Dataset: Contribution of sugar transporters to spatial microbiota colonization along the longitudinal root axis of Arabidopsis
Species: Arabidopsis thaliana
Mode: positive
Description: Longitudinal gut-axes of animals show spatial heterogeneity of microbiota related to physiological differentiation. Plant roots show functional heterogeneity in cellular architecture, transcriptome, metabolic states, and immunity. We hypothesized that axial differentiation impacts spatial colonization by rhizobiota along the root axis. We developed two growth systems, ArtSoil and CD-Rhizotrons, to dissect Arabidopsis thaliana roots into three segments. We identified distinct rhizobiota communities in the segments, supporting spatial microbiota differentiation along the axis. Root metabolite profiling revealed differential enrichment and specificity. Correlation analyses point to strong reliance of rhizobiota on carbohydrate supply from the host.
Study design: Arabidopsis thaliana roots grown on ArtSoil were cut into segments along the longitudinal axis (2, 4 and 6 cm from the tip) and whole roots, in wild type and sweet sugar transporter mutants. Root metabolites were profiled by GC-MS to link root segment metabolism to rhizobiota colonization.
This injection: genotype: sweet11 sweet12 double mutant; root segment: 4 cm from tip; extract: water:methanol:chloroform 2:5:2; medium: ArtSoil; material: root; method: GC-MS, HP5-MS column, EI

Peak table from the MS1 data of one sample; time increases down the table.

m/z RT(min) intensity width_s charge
178.0 5.11 5.6e3 2 -
142.0 5.13 1.9e3 3 -
157.0 5.13 5.6e3 1 -
99.1 5.14 6.5e3 2 -
141.0 5.14 5.4e3 1 -
111.0 5.14 4.6e3 1 -
129.0 5.14 2.3e3 2 -
159.0 5.14 1.6e3 2 -
115.0 5.14 4.4e3 2 -
102.0 5.14 3.9e3 2 -
139.0 5.14 2.6e3 2 -
123.1 5.14 1.7e3 2 -
236.9 5.14 1.7e3 1 1
158.0 5.14 1.5e3 2 -
94.5 5.14 1.1e4 1 -
162.0 5.14 1.1e4 1 -
137.0 5.14 1.1e4 1 -
138.0 5.14 1.0e4 1 -
166.0 5.14 1.0e4 1 1
208.0 5.14 8.5e3 1 1
121.0 5.14 4.3e3 2 -
122.9 5.14 2.0e3 2 -
164.0 5.14 1.3e3 1 -
98.1 5.15 7.0e3 2 -
129.1 5.17 2.6e3 1 -
159.0 5.18 1.4e3 1 -
221.0 5.20 2.6e3 1 -
173.0 5.24 2.8e3 2 -
178.0 5.26 1.5e3 1 -
99.1 5.27 3.5e3 2 -
129.0 5.28 1.7e3 1 -
204.0 5.31 7.5e3 1 -
189.0 5.31 3.6e3 1 -
159.1 5.32 9.6e3 1 -
129.0 5.32 2.1e3 1 -
97.0 5.33 3.5e3 2 -
160.0 5.33 1.6e3 2 -
90.0 5.33 7.8e3 2 -
112.0 5.33 3.5e3 2 -
116.0 5.33 3.3e3 1 -
